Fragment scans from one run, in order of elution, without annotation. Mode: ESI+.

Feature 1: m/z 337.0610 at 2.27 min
132.048 8
138.062 8
146.041 4
160.057 3
174.093 1
175.062 23
178.023 4
189.063 2
190.042 2
191.118 1
203.072 100
204.011 73
204.962 2
213.066 2
217.108 68
218.171 1
221.072 12
229.061 2
231.240 1
233.059 20
235.091 3
247.129 99
248.185 2
261.115 2
275.108 6
277.168 3
278.130 2
279.110 67
280.040 2
291.084 16
293.164 13
319.090 3

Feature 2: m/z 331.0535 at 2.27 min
207.030 2
225.074 10
243.151 1
251.076 2
269.072 26
271.055 2
273.054 1
285.105 1
287.113 100

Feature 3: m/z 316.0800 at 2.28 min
136.182 19
138.177 30
154.120 22
156.132 16
163.169 8
165.201 1
166.194 3
168.133 7
179.187 2
181.207 13
183.065 9
195.118 19
197.079 2
199.058 4
207.111 8
211.116 30
212.135 3
213.135 9
225.124 15
239.160 100
240.140 5
253.191 29
254.254 1
255.148 9
256.199 34
258.115 13
269.235 1
271.145 32
297.092 4

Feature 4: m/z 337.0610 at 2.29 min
132.033 7
138.047 6
146.061 4
160.057 3
174.030 1
175.052 23
178.002 4
189.073 2
190.016 2
191.101 1
203.085 100
204.010 68
205.135 2
213.083 2
217.057 65
218.055 1
221.079 12
229.080 1
231.069 2
233.062 20
235.070 3
247.099 88
248.069 3
249.125 1
261.077 2
275.097 7
277.090 3
278.129 3
279.110 59
280.179 1
291.109 16
293.113 11
319.056 3

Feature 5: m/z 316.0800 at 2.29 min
154.174 21
156.151 16
160.203 1
165.194 2
166.211 4
167.156 1
168.149 7
179.233 2
181.198 12
183.112 11
195.158 17
197.142 3
199.130 4
207.150 8
211.156 28
212.143 4
213.173 8
225.188 14
239.190 100
240.163 5
253.232 31
254.205 1
255.206 9
258.182 14
269.169 1
271.193 32
272.190 1
297.192 4

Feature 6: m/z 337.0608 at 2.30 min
132.074 7
138.110 6
146.066 4
160.085 3
174.157 1
175.095 23
178.040 4
189.183 1
190.046 1
203.125 100
204.056 72
205.134 2
213.146 3
217.110 61
218.158 1
221.133 12
229.170 1
233.144 21
235.215 3
247.135 96
248.138 2
249.221 1
261.132 2
275.183 7
277.177 3
278.168 2
279.164 63
280.212 1
291.141 15
293.137 12
319.199 3

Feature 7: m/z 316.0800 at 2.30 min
136.171 18
138.170 34
154.124 23
156.164 17
160.173 1
163.197 8
165.216 1
168.128 8
179.158 2
183.084 14
195.100 19
196.060 1
197.103 2
199.107 5
207.143 8
211.145 30
212.126 4
213.162 9
225.159 16
239.159 100
240.142 7
253.185 32
254.202 2
255.195 11
258.146 25
269.137 1
271.147 32
272.107 3
297.147 4

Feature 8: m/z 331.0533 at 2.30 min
225.082 11
243.141 2
251.107 1
269.123 28
271.090 3
287.126 100

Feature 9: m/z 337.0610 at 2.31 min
132.075 7
138.124 8
146.060 5
160.093 4
175.105 22
178.045 4
189.084 2
190.046 1
203.107 100
204.049 70
205.104 2
213.114 3
217.092 63
218.120 2
221.105 12
229.189 1
231.051 1
233.088 22
235.118 4
247.129 97
248.076 2
261.086 2
275.136 7
277.101 3
278.187 2
279.162 67
280.145 1
291.107 16
293.171 13
319.134 3

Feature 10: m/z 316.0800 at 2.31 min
124.158 4
154.143 26
155.119 1
156.154 17
163.200 9
165.197 2
166.167 4
167.195 1
168.121 6
179.204 2
183.093 15
195.133 19
197.148 2
199.125 4
207.155 9
211.137 28
212.099 4
213.176 9
225.154 18
239.161 100
240.159 7
253.216 33
254.203 2
255.250 11
258.159 26
269.137 2
271.173 34
272.177 1
297.272 4

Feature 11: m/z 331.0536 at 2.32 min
207.005 2
225.057 10
243.128 1
251.120 1
269.122 26
271.052 3
287.098 100
313.192 1

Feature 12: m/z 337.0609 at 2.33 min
132.068 7
138.164 8
146.114 4
160.104 4
175.122 23
178.075 4
187.110 1
189.097 2
190.177 2
191.073 1
203.136 100
204.071 73
205.080 2
213.109 3
217.121 67
218.249 1
221.133 11
229.099 2
231.135 1
233.109 20
235.178 3
247.165 97
248.077 2
249.172 1
261.167 2
275.179 7
277.156 2
278.166 2
279.176 65
280.303 1
291.185 16
293.229 14
319.245 3

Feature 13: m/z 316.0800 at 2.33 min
154.171 22
156.193 17
160.208 1
165.193 2
168.213 8
179.227 2
183.138 10
193.196 1
195.163 17
197.128 3
199.126 5
207.190 8
209.253 1
211.187 31
212.167 3
213.176 9
225.194 17
239.186 100
240.198 5
253.264 33
254.170 2
255.238 10
256.318 40
258.207 15
269.220 1
271.191 32
272.107 1
297.209 4

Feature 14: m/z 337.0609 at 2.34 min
132.057 8
138.095 7
146.076 5
160.069 3
174.218 1
175.078 23
177.994 4
189.105 2
190.009 2
191.116 1
203.082 99
204.011 68
205.067 2
213.142 3
217.098 64
218.059 1
221.090 11
229.196 1
233.085 22
235.100 3
247.123 100
248.062 2
249.183 1
261.073 2
275.136 7
277.037 3
278.210 2
279.109 60
280.193 2
291.106 15
293.145 13
319.092 3

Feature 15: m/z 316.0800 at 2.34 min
139.152 1
154.145 24
156.152 17
163.198 9
166.213 4
168.155 7
183.096 10
193.197 2
195.133 17
197.100 3
199.131 5
207.154 8
209.231 1
211.142 32
212.146 4
213.176 9
225.169 16
239.161 100
240.168 6
253.205 34
254.219 1
255.235 10
256.246 37
258.152 16
269.181 1
271.157 34
272.167 1
297.130 4

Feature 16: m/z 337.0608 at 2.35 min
132.069 7
138.123 7
146.087 4
160.088 3
175.106 22
178.092 4
189.117 2
190.130 2
203.101 100
204.059 71
205.085 2
213.097 2
217.096 69
221.106 11
229.092 2
233.128 21
235.113 4
247.121 93
248.139 2
249.089 1
261.090 2
275.160 7
277.120 3
278.179 2
279.149 65
291.110 14
293.185 13
319.173 3

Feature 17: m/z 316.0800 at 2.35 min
154.123 23
156.170 18
160.205 1
163.205 9
165.209 2
166.195 4
167.210 2
168.178 8
183.126 11
193.208 1
195.169 17
197.245 2
199.209 5
207.139 10
211.154 30
212.152 4
213.225 8
225.191 16
239.174 100
240.166 6
253.241 33
254.223 1
255.236 9
258.150 18
269.128 1
271.192 33
272.267 1
297.171 4

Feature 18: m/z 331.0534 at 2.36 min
207.037 1
225.068 11
243.193 1
251.104 2
269.076 25
271.150 2
287.113 100
313.225 1

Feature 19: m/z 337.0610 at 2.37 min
132.068 7
138.145 7
146.068 4
160.108 3
174.173 1
175.103 23
178.092 4
187.110 1
189.098 2
190.133 2
203.116 100
204.057 71
205.077 2
213.114 2
217.122 66
218.212 2
221.121 12
229.108 1
231.198 1
233.131 22
235.092 4
247.136 96
248.211 2
249.220 1
261.142 2
275.180 7
277.167 3
278.174 2
279.148 64
280.168 2
291.153 17
293.155 11
319.223 3

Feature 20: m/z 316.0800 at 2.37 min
138.183 35
139.148 1
154.123 22
155.133 1
156.153 18
163.199 9
165.185 1
167.173 1
168.160 9
179.224 2
183.089 15
193.065 1
195.127 17
196.221 1
197.184 2
199.110 6
207.127 10
211.152 30
212.119 4
213.176 9
225.162 16
239.167 100
240.168 7
253.206 33
254.230 2
255.228 11
258.155 26
269.115 2
271.180 37
272.172 2
297.140 4

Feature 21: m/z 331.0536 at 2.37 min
207.029 1
225.021 11
251.066 2
269.079 27
271.036 3
273.191 1
287.111 100
313.196 1

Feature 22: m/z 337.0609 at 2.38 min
132.040 7
138.095 7
146.046 4
160.096 3
175.078 24
178.040 4
189.090 2
190.014 1
191.147 1
203.101 100
204.028 70
205.044 2
213.105 3
217.073 67
221.102 12
229.141 2
231.101 1
233.097 19
235.079 4
247.124 94
248.030 2
261.117 2
275.143 8
277.138 3
278.185 2
279.145 64
280.020 1
291.101 16
293.123 12
319.182 3

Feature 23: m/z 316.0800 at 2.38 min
154.156 21
156.159 16
167.201 2
168.138 8
183.109 13
193.090 1
195.157 19
197.119 2
199.145 5
207.163 8
209.213 1
211.176 30
212.126 4
213.151 8
225.177 15
239.186 100
240.174 7
253.222 31
254.260 2
255.257 9
258.158 21
269.203 1
271.183 33
272.146 2
297.153 4

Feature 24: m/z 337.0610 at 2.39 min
132.057 7
138.102 8
146.084 4
160.163 4
175.067 24
178.085 4
189.101 2
190.049 2
191.099 1
203.099 100
204.040 69
205.008 2
213.124 3
217.098 63
218.145 1
221.108 11
229.198 1
231.096 1
233.098 19
235.095 3
247.131 96
248.168 1
249.158 1
261.162 2
275.145 7
277.129 3
278.158 3
279.136 63
291.127 15
293.185 12
319.111 2

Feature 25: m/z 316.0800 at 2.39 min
138.182 35
154.142 21
156.144 16
163.182 9
165.161 2
166.208 4
167.172 1
168.120 7
183.082 9
193.097 1
195.105 19
197.132 2
199.085 5
207.131 8
209.220 1
211.145 28
212.131 4
213.142 8
225.170 13
239.143 100
240.140 5
253.210 32
254.093 2
255.217 10
256.196 34
258.165 16
269.135 2
271.170 36
272.169 1
297.135 5

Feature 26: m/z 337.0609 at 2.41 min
132.068 8
138.094 7
146.068 5
160.074 3
175.089 24
178.022 4
187.115 1
189.084 2
190.058 2
191.098 1
203.081 100
204.026 73
205.097 2
213.117 3
217.073 65
221.093 12
229.136 1
233.074 20
235.134 3
247.111 96
248.132 2
261.168 2
275.121 6
277.111 4
278.184 3
279.110 66
280.082 1
291.106 17
293.156 11
319.207 3

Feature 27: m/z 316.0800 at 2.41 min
138.180 33
154.126 23
156.142 16
163.205 9
166.203 4
167.216 1
168.141 8
179.221 2
181.214 13
183.091 11
195.113 18
197.101 2
199.098 5
207.129 8
211.148 30
212.130 4
213.139 10
225.155 13
239.153 100
240.159 5
253.176 32
254.218 2
255.257 10
258.147 17
269.139 1
271.171 33
272.196 2
297.139 4

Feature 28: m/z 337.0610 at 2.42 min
132.034 7
138.096 8
146.077 5
160.098 3
175.117 25
178.061 5
189.120 2
190.125 2
203.082 100
204.043 71
204.990 2
213.092 3
217.073 66
221.092 12
229.131 1
231.092 1
233.123 19
235.132 3
247.127 97
248.111 2
261.092 2
275.134 6
277.151 2
278.101 2
279.128 67
291.090 15
293.146 12
319.179 3

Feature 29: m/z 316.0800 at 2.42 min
138.177 33
154.124 23
156.157 15
163.206 10
166.216 3
168.155 7
179.195 2
183.119 7
193.106 1
195.134 18
197.197 2
199.103 5
207.132 8
211.132 31
212.158 3
213.158 9
225.188 17
239.143 100
240.136 4
253.220 32
255.244 10
258.149 13
269.160 2
271.171 34
297.106 4

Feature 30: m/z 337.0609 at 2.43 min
132.058 7
138.071 7
146.054 4
160.060 4
174.070 1
175.088 24
178.041 4
187.156 1
189.082 2
190.111 2
191.234 1
203.087 100
204.018 75
205.021 2
213.051 3
217.071 69
217.995 1
221.077 13
229.089 1
231.227 1
233.092 22
235.097 3
247.089 97
248.069 2
261.048 2
275.156 8
277.138 3
278.118 3
279.124 67
291.139 16
293.138 14
319.159 3

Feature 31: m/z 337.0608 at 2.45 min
132.038 7
138.108 7
146.096 4
160.067 3
174.091 1
175.085 22
178.037 4
189.120 2
190.049 1
203.105 100
204.027 72
205.013 3
213.109 2
217.084 63
217.926 2
221.095 10
229.082 1
231.198 1
233.112 20
235.108 3
247.093 91
248.154 2
249.194 1
261.106 2
275.167 8
277.141 3
278.162 2
279.137 64
280.055 3
291.105 14
293.140 12
319.147 3

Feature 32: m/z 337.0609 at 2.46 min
132.036 7
138.073 7
146.054 4
147.132 1
160.034 3
175.050 21
178.016 4
187.035 2
189.048 2
190.050 2
203.079 100
203.998 64
205.042 1
213.092 2
217.054 65
221.060 12
229.121 1
231.131 1
233.068 20
235.071 3
247.078 93
248.052 2
249.152 1
261.100 2
275.095 8
277.102 2
278.126 3
279.083 66
291.046 15
293.109 13
319.076 2

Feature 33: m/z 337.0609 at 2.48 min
132.024 7
138.132 6
146.034 4
160.057 3
175.077 24
178.007 3
189.157 2
190.039 1
191.117 1
203.083 100
203.997 68
205.124 2
213.057 2
217.083 61
218.045 1
221.061 12
229.057 1
231.112 1
233.068 18
235.061 4
247.076 88
247.982 2
249.102 1
261.077 2
275.100 7
277.033 3
278.133 2
279.129 61
280.146 1
291.085 14
293.113 12
319.122 3

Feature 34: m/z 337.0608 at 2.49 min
132.058 8
138.085 6
146.054 4
160.076 3
175.033 25
178.065 4
189.097 2
190.011 1
191.152 1
203.082 100
204.037 69
205.081 2
213.105 2
217.073 65
221.110 12
229.036 1
231.118 1
233.104 21
235.095 4
247.133 94
248.138 2
261.146 2
275.136 8
277.090 3
278.150 2
279.140 62
280.027 2
291.119 16
293.142 12
319.165 3

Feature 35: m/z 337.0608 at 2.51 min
132.020 9
138.079 7
146.013 4
160.149 4
174.016 1
175.053 25
177.990 4
189.076 2
190.019 2
191.086 1
203.066 100
203.994 76
205.051 1
213.080 2
217.061 66
218.217 1
221.054 12
229.086 2
231.062 1
233.067 21
235.064 4
246.245 1
247.118 96
248.077 1
249.116 1
261.079 2
275.105 7
277.080 4
278.090 2
279.098 68
280.124 1
291.085 17
292.135 1
293.125 13
319.172 3

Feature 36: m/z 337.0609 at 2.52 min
132.057 8
138.100 8
146.026 5
160.079 3
175.089 24
178.036 4
189.092 2
190.084 1
203.102 100
204.017 73
213.086 3
217.110 67
221.087 12
229.114 1
233.092 21
235.104 4
247.114 98
248.016 2
249.111 1
261.109 2
275.155 6
277.127 3
278.128 2
279.122 68
291.127 16
293.184 12
319.225 3

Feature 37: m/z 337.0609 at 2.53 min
132.033 8
138.067 7
146.059 4
160.103 3
175.066 22
178.057 4
189.066 2
190.044 2
203.063 100
204.026 73
205.051 2
213.097 2
217.047 65
221.085 12
231.210 1
233.066 18
235.072 4
247.128 95
248.098 1
249.205 1
261.144 2
275.140 7
277.113 3
278.165 2
279.113 63
291.094 14
293.144 12
319.088 3

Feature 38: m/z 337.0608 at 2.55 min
132.033 8
138.094 7
146.080 4
160.079 4
175.077 25
178.030 4
189.094 2
190.027 2
191.156 1
203.111 100
204.028 70
205.074 2
213.092 3
217.102 65
221.089 13
229.122 2
231.160 1
233.096 19
235.126 3
247.110 98
248.088 1
261.052 2
275.104 7
277.105 4
278.170 2
279.125 64
291.108 15
293.138 12
319.296 2

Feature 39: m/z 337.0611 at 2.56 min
132.082 8
138.118 7
146.081 4
160.111 4
175.095 24
178.065 4
189.114 2
190.151 1
191.204 1
203.120 100
204.046 72
204.989 2
213.113 3
217.109 66
221.104 13
229.116 1
231.242 2
233.099 20
235.131 3
247.146 97
248.127 2
249.154 1
261.100 2
275.153 7
277.195 3
278.244 3
279.126 66
291.171 16
293.150 12
319.133 2

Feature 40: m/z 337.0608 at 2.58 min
132.037 8
138.078 6
146.052 5
160.182 3
175.062 24
178.078 5
187.164 1
189.060 1
190.064 2
191.063 1
203.075 100
204.006 72
205.159 2
213.084 2
217.074 63
218.013 2
221.109 13
229.116 2
231.220 1
233.078 19
235.121 3
247.108 98
248.099 2
249.087 1
261.112 2
275.102 7
277.091 3
278.183 2
279.112 65
280.251 1
291.124 15
293.140 13
319.191 2

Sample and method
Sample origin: Homo sapiens
MS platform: LTQ Orbitrap Velos (Thermo Scientific)
Preparation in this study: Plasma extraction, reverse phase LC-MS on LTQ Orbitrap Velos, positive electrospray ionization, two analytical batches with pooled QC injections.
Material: maternal plasma
Data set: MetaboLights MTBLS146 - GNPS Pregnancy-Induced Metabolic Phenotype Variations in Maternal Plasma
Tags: Homo sapiens
